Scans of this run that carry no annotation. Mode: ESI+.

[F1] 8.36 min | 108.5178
45.0264=7.6
55.9351=14.3
56.9646=7.1
63.9465=19.5
72.9373=14.3
75.9447=36.7
81.0725=23.3
87.0044=100.0
88.0054=7.1
89.9410=13.3
90.9506=39.5
92.0566=9.5
96.0087=17.2
97.0102=35.7
98.0339=13.8
99.9496=23.8
101.0199=8.1
106.0152=26.2

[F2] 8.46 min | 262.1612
61.0122=3.7
79.0210=14.0
84.9589=3.6
91.0539=29.8
93.0354=3.9
93.0690=3.5
95.0187=7.8
97.0508=3.0
105.0727=4.6
110.0682=3.2
115.0071=4.4
117.0716=25.3
129.0683=10.4
131.0879=6.0
169.0687=3.6
179.0873=4.9
181.0706=5.7
201.1087=3.0
203.1249=100.0
204.1297=14.5
215.0956=3.5
219.1184=6.8
221.1407=4.0
240.1478=3.0
243.0993=3.4

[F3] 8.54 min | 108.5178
55.9347=14.8
56.9663=14.3
57.9357=14.3
65.0378=7.7
72.9390=39.0
72.9507=8.8
78.0014=13.2
81.0334=8.8
86.0058=7.1
87.0049=86.3
90.9461=15.4
91.0494=12.1
91.0568=10.4
92.9461=7.7
96.0097=74.7
97.0106=100.0
97.0557=9.3
98.9400=8.2
99.9477=15.4
102.9566=14.3
106.0170=33.5

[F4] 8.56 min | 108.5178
55.9335=9.1
57.9341=17.3
78.0289=3.2
81.9388=3.7
85.0078=3.4
87.0046=100.0
88.0219=4.6
90.9470=17.3
90.9586=5.7
91.0529=5.3
96.0100=16.0
97.0015=3.4
97.0098=24.7
97.0328=9.1
99.9483=11.4
105.0038=3.9
105.9372=6.6
106.0161=13.7

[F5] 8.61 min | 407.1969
91.0556=5.8
95.0845=5.1
105.0727=4.2
121.1014=3.7
259.1326=31.8
260.1344=5.0
261.1425=5.0
273.1445=3.6
274.1542=3.1
290.3139=4.4
353.2165=5.3
357.1084=3.6
371.2178=100.0
371.3535=3.2
372.2206=16.0
372.2390=12.5
373.2260=6.5
388.2470=3.5
405.1771=3.1
405.1958=5.9
405.2894=4.2
407.1939=43.1

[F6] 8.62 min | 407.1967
105.0752=4.3
259.1301=27.0
260.1299=4.5
260.1399=3.1
273.1478=4.6
329.1085=3.0
353.2188=3.8
369.2182=4.2
371.2201=100.0
372.2251=18.0
372.2349=18.1
373.2326=4.6
373.2460=4.2
405.1776=3.4
405.1873=3.7
405.2615=6.7
407.1932=55.6

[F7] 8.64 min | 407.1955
105.0697=5.6
121.0651=3.2
259.1303=36.8
260.1356=3.7
273.1457=5.2
369.2050=3.4
371.2177=100.0
372.2216=18.8
373.2332=4.5
405.1758=3.6
405.2519=5.2
405.2677=4.5
407.1939=54.3

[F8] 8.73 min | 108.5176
55.9342=11.2
72.9362=20.0
79.0522=3.5
87.0042=100.0
90.9478=22.1
91.0541=3.7
93.0583=7.0
93.1036=4.0
95.0126=10.5
96.0098=29.8
96.0814=4.2
97.0003=10.5
97.0103=21.9
99.9479=11.9
106.0149=7.5

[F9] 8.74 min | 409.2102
79.0571=6.3
80.0583=5.4
91.0533=3.4
95.0846=3.6
104.9687=3.6
138.1386=3.4
149.0498=7.7
157.9985=3.7
178.0473=3.2
182.0204=3.1
183.1103=3.8
189.1316=3.1
240.1710=8.9
247.1396=3.1
261.1435=24.3
262.1607=7.7
263.2992=3.1
265.2104=6.4
285.1003=3.3
285.1788=4.7
325.1731=3.6
355.2420=3.6
371.2198=10.1
372.2290=3.8
372.2557=6.4
372.8560=3.3
373.2353=100.0
374.2369=22.1
375.2275=6.5
407.1832=12.8
407.2027=16.9
407.2219=5.5
407.2558=4.2
407.2943=3.1
409.2084=62.7

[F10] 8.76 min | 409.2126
89.0585=4.2
91.0575=7.7
117.0682=5.6
145.1052=5.4
166.0957=5.4
175.1186=6.8
176.1025=6.3
179.1044=5.9
185.1400=6.0
193.1177=5.0
202.1678=7.5
218.1042=4.9
227.0497=4.5
228.1603=6.1
238.1177=7.3
249.1159=4.5
259.1376=4.6
261.1249=5.2
261.1454=36.3
262.1468=11.9
275.1561=7.7
309.1021=4.5
319.1241=4.5
346.1255=5.3
355.2176=4.7
355.2397=10.7
371.2178=16.7
371.2286=15.6
372.2478=5.6
373.2375=100.0
373.2900=4.6
374.2454=20.8
375.2431=4.7
407.1954=18.3
407.2414=6.0
409.2104=82.6

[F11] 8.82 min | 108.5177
52.0300=5.5
55.9346=14.8
56.9631=5.9
72.9380=10.7
79.0191=13.8
81.9398=9.0
86.0066=6.2
87.0041=100.0
88.0040=17.9
89.9406=5.2
90.9476=15.2
93.0579=7.2
93.9584=11.4
96.0079=21.4
97.0103=62.1
97.0296=7.9
99.9474=20.3
101.9472=6.5
106.0163=18.3

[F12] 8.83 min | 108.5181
54.9359=9.0
55.9329=9.3
56.9647=4.2
57.9358=22.8
67.0556=8.0
72.9347=12.2
87.0043=100.0
90.9474=11.9
91.0550=16.3
93.0581=4.8
96.0099=44.9
97.0091=42.3
98.0067=9.0
105.0154=8.3
105.9363=6.4
106.0138=13.8
106.9623=5.4

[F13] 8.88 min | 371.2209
57.0366=15.6
71.9563=13.7
79.0546=17.2
81.0712=12.5
93.0720=15.6
95.0875=22.3
107.0879=21.9
111.0800=30.5
113.0659=15.6
115.0758=12.1
121.1012=15.6
131.0836=14.1
135.0836=24.6
149.8944=12.1
159.1228=18.0
163.1124=15.6
173.1324=16.0
183.1228=12.5
184.2192=15.6
187.1477=12.5
195.0136=12.1
199.1413=21.9
211.1490=16.8
227.1793=16.0
232.1279=13.7
242.0040=15.2
258.9539=14.8
266.7823=15.2
267.1493=18.8
268.2611=20.7
311.8792=18.4
333.2081=12.5
369.1876=16.8
369.2015=38.7
369.2240=27.7
371.2168=100.0

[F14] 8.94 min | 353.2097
79.0554=5.0
82.0723=5.7
85.0312=5.9
93.0700=5.0
95.0522=6.0
95.0863=7.0
105.0715=6.2
107.0880=6.0
111.0457=5.7
115.0759=12.6
118.0742=7.4
119.0873=4.7
121.0617=4.9
129.0698=4.5
133.1037=10.2
144.0891=7.4
147.0792=6.2
161.1020=5.5
161.1317=6.0
176.1147=5.4
177.9848=4.7
187.1671=6.5
188.1498=4.9
189.1193=5.0
193.0958=7.0
194.9349=5.7
218.1618=5.2
219.1637=4.9
241.0555=5.9
241.0863=10.6
251.1113=4.5
266.1263=8.0
279.1725=5.4
291.1947=10.4
331.2255=7.2
353.2047=100.0

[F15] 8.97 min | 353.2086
81.0696=10.0
91.0545=15.9
93.0704=8.4
99.0414=8.6
105.0672=11.6
105.0731=14.3
105.0791=8.2
106.0747=7.3
107.0854=12.3
109.0629=11.8
114.0640=7.3
115.0545=7.7
115.0780=8.0
119.0888=15.9
123.0833=13.6
131.0862=10.2
133.1017=15.7
143.0834=8.2
147.1139=9.1
150.0947=8.2
151.0751=7.3
157.1003=8.4
157.1133=13.9
171.1212=15.0
192.0630=9.1
225.1520=8.2
227.1429=8.4
239.1143=8.9
241.1665=9.5
245.1964=8.4
260.7711=11.1
279.2201=9.3
297.2230=8.4
315.2241=8.9
351.1942=9.5
353.2059=100.0

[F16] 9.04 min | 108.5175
53.9407=4.5
55.9350=6.4
56.9642=15.7
57.9354=10.9
65.0369=5.6
67.0393=4.5
70.9413=7.3
71.9305=8.7
71.9399=4.5
72.9364=6.2
74.9365=3.6
79.0544=3.9
82.0664=12.6
86.0034=6.2
87.0036=100.0
90.9049=7.3
90.9460=5.9
91.0511=4.5
92.9474=10.6
93.0563=11.2
96.0105=31.9
97.0092=20.4
99.9512=20.7
106.0151=17.4

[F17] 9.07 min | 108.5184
53.0375=5.8
53.9377=5.8
55.9331=10.1
57.9351=13.3
87.0034=100.0
90.9488=24.5
91.0545=4.9
95.9159=8.1
96.0098=25.1
97.0088=29.1
97.0313=19.3
99.0935=5.2
99.8968=4.6
104.0227=8.6
106.0143=16.4
106.9603=8.4

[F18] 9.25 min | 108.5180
53.9392=7.1
55.9331=17.8
57.9347=6.0
70.0383=7.6
72.9373=6.5
81.9371=3.4
84.9449=4.2
86.0076=6.0
87.0036=100.0
90.9482=22.8
93.0613=20.9
93.9545=9.2
96.0097=28.5
96.9398=4.4
97.0092=48.7
97.9851=3.4
99.9469=5.2
100.0180=3.9
105.0189=3.9
106.0144=26.4
106.9623=5.8

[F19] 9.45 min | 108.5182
55.0538=8.9
57.9343=12.0
72.9368=23.5
77.9984=5.8
78.9969=5.8
81.9368=7.3
86.0074=5.8
87.0047=100.0
88.0057=6.6
90.9472=32.8
94.9941=8.9
96.0098=45.9
97.0110=34.7
97.9534=12.0
99.9476=7.3
101.9462=9.6
102.9528=8.9
106.0152=24.7

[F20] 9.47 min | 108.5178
54.9363=10.8
55.9339=22.9
56.9662=37.9
72.9385=22.3
78.9984=12.6
84.9461=12.6
86.8879=19.3
87.0032=94.6
90.9467=44.6
91.0510=13.9
93.9526=9.6
95.0122=13.9
95.0452=16.3
96.0090=100.0
97.0105=92.1
97.0231=20.5
97.9889=11.4
99.9478=44.0
101.9499=25.3
102.9571=22.3
106.0145=88.5
106.1346=10.8

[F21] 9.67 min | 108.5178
55.0417=15.1
56.9642=10.8
84.0035=5.6
86.0996=7.3
87.0043=100.0
88.0047=6.5
90.9479=23.7
92.9554=8.6
96.0099=50.4
97.0096=66.0
97.9538=5.2
99.0121=19.0
99.9483=23.7
102.9550=8.6
103.0166=6.5
105.0172=8.6
105.9541=6.9
106.0150=79.3

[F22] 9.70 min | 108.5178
54.0330=13.2
55.9296=9.0
55.9343=12.5
56.9662=22.2
57.9359=8.3
71.9281=9.0
72.9293=9.7
72.9365=31.2
73.9346=13.9
81.9349=15.3
86.0057=13.2
87.0044=86.1
88.0048=13.2
90.9035=14.6
90.9456=16.0
93.9582=9.7
94.0443=7.6
96.0096=52.1
96.0231=9.0
97.0093=100.0
97.0903=9.7
99.0158=31.2
99.9487=14.6
106.0142=19.4

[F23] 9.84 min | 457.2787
45.0346=6.4
79.0595=7.0
82.0762=7.4
93.0687=4.2
111.0811=10.0
123.0800=11.0
129.0928=4.8
131.0867=3.8
137.0933=4.2
138.0945=4.0
142.9787=8.6
157.0995=4.4
161.0917=5.2
165.0565=8.2
171.0064=6.0
171.0151=5.8
173.1301=6.4
197.1349=4.8
217.1983=4.0
229.9072=5.4
233.0646=5.8
239.0538=5.8
254.1955=7.8
257.1432=3.8
277.1959=4.4
287.0937=6.0
303.2378=4.8
354.2279=4.4
378.2494=7.0
384.8735=4.8
388.3244=4.6
391.1881=4.0
399.2287=4.6
455.2998=5.8
455.3364=4.4
457.2834=100.0

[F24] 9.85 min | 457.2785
69.0757=8.5
80.0596=6.1
92.0565=5.4
98.1042=8.0
105.0681=5.9
109.1009=6.1
125.0595=4.5
125.0955=7.6
127.1539=6.4
129.0721=6.9
135.1154=7.6
147.0805=6.4
155.0838=12.3
161.0921=5.0
171.9753=7.1
181.0388=5.9
185.0976=9.7
189.0206=6.4
194.9503=6.9
229.2023=7.3
231.0602=7.1
268.1713=7.8
273.2420=8.7
278.2294=10.9
299.0613=5.0
311.8843=7.1
313.2652=8.5
313.2794=5.4
315.1564=6.6
327.0533=9.9
327.1747=9.5
339.2078=5.4
378.2783=7.1
414.3557=8.0
422.1964=13.5
457.2769=100.0

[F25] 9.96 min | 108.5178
55.0424=5.8
55.9342=12.7
57.9355=13.9
72.9371=22.4
86.0060=15.8
87.0042=100.0
87.9718=7.7
88.0026=13.9
88.0087=13.9
88.1181=7.3
90.9469=27.4
91.0577=8.1
94.0129=7.7
96.0110=64.5
96.0209=10.0
97.0098=57.5
97.0280=14.7
97.0661=13.1
98.0267=10.8
99.9473=13.5
104.0171=13.1
106.0143=43.6

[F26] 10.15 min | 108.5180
45.0117=45.1
52.0366=30.1
56.9642=38.9
67.0423=33.6
67.0932=13.3
72.9371=23.9
77.9984=17.7
81.0326=13.3
87.0050=100.0
90.9470=41.6
91.0558=24.8
93.0567=22.1
93.9591=27.4
96.0091=55.8
97.0092=84.1
99.9472=87.6
100.9479=13.3
102.9558=23.0
105.0570=14.2
106.0151=80.5

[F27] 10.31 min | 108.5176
46.9738=9.3
56.9650=14.2
57.9340=11.5
60.0476=26.8
67.9333=10.9
72.9362=22.9
74.9381=18.0
77.9984=16.9
81.0703=19.7
86.0077=12.0
87.0039=100.0
87.9292=10.9
90.9485=31.7
91.0552=11.5
93.0496=7.6
93.9545=7.6
96.0106=17.5
97.0095=43.2
97.9532=10.4
97.9664=8.2
98.0070=9.3
99.9492=39.9
101.9508=32.3
106.0126=9.8
106.9636=12.0

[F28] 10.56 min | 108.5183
51.0219=31.3
55.9517=15.7
56.9651=15.7
67.0550=16.5
71.9394=9.6
72.9398=32.2
82.0630=10.4
87.0044=100.0
87.8921=22.6
88.0057=13.0
89.9494=22.6
90.9460=27.0
92.9449=30.4
96.0097=44.4
97.0097=59.1
99.9471=24.4
102.9550=21.7
105.0145=28.7
106.0158=73.0

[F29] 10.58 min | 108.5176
53.9395=7.5
57.9339=30.6
81.0712=11.2
81.9414=20.0
85.0105=27.5
87.0031=100.0
89.9475=8.1
90.9398=13.1
90.9488=16.9
91.0555=28.1
93.0081=9.4
93.0565=6.9
96.0082=43.1
97.0106=40.6
97.9928=11.2
99.0041=6.9
99.9462=13.7
100.9423=6.9
101.9482=11.2
105.0157=9.4
106.0168=28.1
106.0338=10.6

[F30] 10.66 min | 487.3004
84.0886=36.1
90.9725=65.6
96.0895=39.4
97.0991=26.2
103.1016=27.9
105.0757=49.2
109.1084=44.3
123.1184=29.5
127.1011=57.4
149.1338=49.2
151.1130=27.9
155.0100=36.1
161.0779=27.9
169.0893=45.9
194.9826=29.5
200.1502=26.2
210.1827=47.5
226.9483=39.4
274.9915=100.0
282.2812=49.2
311.2579=41.0
311.2709=42.6
313.2557=34.4
314.0452=31.2
315.2433=57.4
323.9093=31.2
327.2343=34.4
349.2527=59.0
405.2982=34.4
407.3875=70.5
414.3389=54.1
420.3461=50.8
485.2705=37.7

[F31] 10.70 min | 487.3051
81.0687=2.0
82.0762=3.0
98.9878=1.2
121.1029=1.5
133.0889=1.3
139.1190=1.1
159.1091=2.0
185.0489=1.1
188.0295=1.8
199.0581=1.1
204.1406=1.3
210.1492=1.3
226.1830=3.1
244.1994=2.1
251.0595=1.3
263.1138=2.5
303.0161=1.4
304.2737=1.3
311.2773=1.3
312.2783=2.4
313.2598=1.4
313.2746=2.5
313.2852=3.2
348.2466=1.5
352.0758=1.3
367.2997=1.3
439.8703=1.5
450.2931=2.5
480.8008=1.1
485.3048=2.8
487.3015=100.0

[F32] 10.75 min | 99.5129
56.9634=31.4
58.0666=100.0
59.0606=78.6
88.0223=50.0
90.9507=14.3
95.0210=15.7
97.0107=34.3
97.0265=24.3
97.9912=14.3

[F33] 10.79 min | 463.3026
69.0681=1.2
93.0694=1.7
103.0393=1.6
105.0709=1.6
109.1027=1.6
123.0798=1.5
131.0042=3.1
149.1377=2.1
151.1156=2.5
155.0160=2.1
155.1086=1.9
159.0637=1.9
167.1045=1.8
200.1115=1.4
201.9734=1.3
203.1805=1.5
205.1962=2.7
219.2225=1.2
223.0928=1.1
237.2303=1.6
257.2282=1.1
267.0808=1.4
305.2275=1.3
311.2537=2.0
311.2714=4.0
312.2781=3.1
314.6682=1.5
325.2872=1.2
341.3756=1.5
385.2957=2.1
412.6994=1.5
413.1331=1.1
435.1936=1.7
447.2821=3.0
449.1548=1.7
463.3036=100.0

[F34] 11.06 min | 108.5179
55.9345=95.7
57.9335=26.1
72.9358=42.1
81.9380=18.8
86.9972=13.0
87.0043=100.0
88.9497=14.5
89.9467=13.0
91.0539=21.7
93.9566=24.7
95.0142=23.2
96.0098=47.8
97.0090=81.2
97.0183=84.1
97.9539=14.5
99.9511=17.4
101.9457=18.8
106.0140=36.2

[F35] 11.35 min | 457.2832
71.0118=1.9
95.0834=2.8
98.9864=5.0
111.1196=2.5
123.1180=5.5
133.0653=2.7
141.0919=1.9
143.0832=2.7
145.1036=1.7
147.1153=2.2
157.0634=2.2
177.1260=2.1
187.0425=2.8
187.1471=1.9
191.1830=2.8
235.1579=1.9
242.8470=3.0
243.2132=2.4
251.1873=3.8
271.0176=2.5
300.2490=1.9
313.1700=2.7
313.3018=3.0
315.1871=1.7
322.8871=2.5
353.1313=1.7
368.8239=2.4
375.2889=5.2
378.8276=4.7
413.3780=5.0
439.3467=1.9
441.3315=2.2
442.0061=3.5
455.2827=2.5
455.3020=1.7
457.2820=100.0

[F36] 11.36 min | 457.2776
90.9769=2.3
91.0530=3.1
100.0077=2.1
119.0872=4.8
121.0179=4.2
124.1166=3.5
135.1186=1.7
149.1332=2.1
163.1434=2.7
165.1346=1.9
185.1115=2.7
191.1773=1.7
198.1874=2.1
229.0558=2.5
266.2560=1.7
275.1062=5.2
279.8399=2.5
285.2536=2.7
291.7719=2.1
338.2094=4.0
351.2881=2.3
387.0664=5.6
421.3981=3.5
423.1320=1.7
432.5124=3.7
438.3634=1.7
442.3627=1.7
457.2825=100.0

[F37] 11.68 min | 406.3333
89.0601=21.0
91.0586=3.3
98.9844=3.0
109.0630=4.0
133.0836=10.3
137.1312=5.5
155.0738=5.2
173.0202=9.7
173.0816=3.3
177.1140=5.8
195.1200=6.4
195.1294=4.9
203.1902=3.6
215.0839=3.0
225.1029=5.5
250.0442=8.5
270.9095=16.1
317.1664=3.6
325.1285=11.2
331.2263=4.6
358.2935=4.0
360.3195=90.6
360.3659=4.6
361.3224=24.3
361.7277=3.6
362.2206=8.5
362.2698=3.6
362.3253=4.3
370.8357=4.6
372.2169=3.0
389.3477=4.6
404.3128=5.5
404.7359=3.0
406.3284=100.0

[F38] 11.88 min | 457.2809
129.8747=1.9
131.0841=2.0
140.0575=1.7
155.0835=1.0
159.1144=1.4
169.0847=1.9
173.2117=1.6
177.1667=0.9
178.0622=0.9
190.8312=1.0
196.1242=0.9
197.1104=0.9
216.1476=1.0
216.8373=1.4
217.0199=1.3
229.1160=1.2
245.0602=1.4
289.1892=2.4
303.2699=3.3
313.1607=4.3
339.2907=4.1
345.2123=1.1
369.2321=0.9
382.7442=1.1
428.4622=1.1
457.2774=100.0

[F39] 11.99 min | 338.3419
55.0544=20.5
57.0696=22.9
83.0859=30.0
95.0872=25.9
97.1010=30.4
100.0769=23.9
107.0851=11.9
108.0892=16.0
109.1016=40.6
111.1165=31.4
112.1207=11.9
114.0934=18.4
121.1009=14.7
125.0956=17.4
125.1317=13.3
128.1040=12.3
135.1173=31.7
142.1212=14.7
149.1280=12.3
149.1376=29.3
153.1279=16.4
155.1440=21.2
167.1850=13.0
191.1783=20.1
212.2007=12.3
236.8805=18.1
237.2321=13.6
237.8869=12.3
240.2431=19.5
302.3145=15.4
303.3066=34.8
304.3069=14.3
321.3121=20.8
321.3255=30.4
322.3211=17.1
338.3448=100.0

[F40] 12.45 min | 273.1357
58.0646=5.0
81.0713=4.0
106.0660=12.7
107.0691=4.6
123.1179=3.3
154.0636=6.5
157.0647=3.3
166.0596=5.0
167.0726=55.7
168.0794=7.6
168.0946=5.4
173.1070=3.3
180.0574=7.4
180.0801=100.0
181.0026=5.6
181.0744=6.0
181.0881=44.1
181.9545=3.9
182.0911=6.3
195.0960=3.1
206.1011=3.9
243.0928=3.6
247.1372=5.7
257.1378=8.8
258.1186=6.7
271.1260=4.8
271.1483=4.0
271.1880=3.6
271.1955=4.6
273.1376=33.4

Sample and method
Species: Dictyotales
Mass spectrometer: UHPLC-ESI-MS qTof
Study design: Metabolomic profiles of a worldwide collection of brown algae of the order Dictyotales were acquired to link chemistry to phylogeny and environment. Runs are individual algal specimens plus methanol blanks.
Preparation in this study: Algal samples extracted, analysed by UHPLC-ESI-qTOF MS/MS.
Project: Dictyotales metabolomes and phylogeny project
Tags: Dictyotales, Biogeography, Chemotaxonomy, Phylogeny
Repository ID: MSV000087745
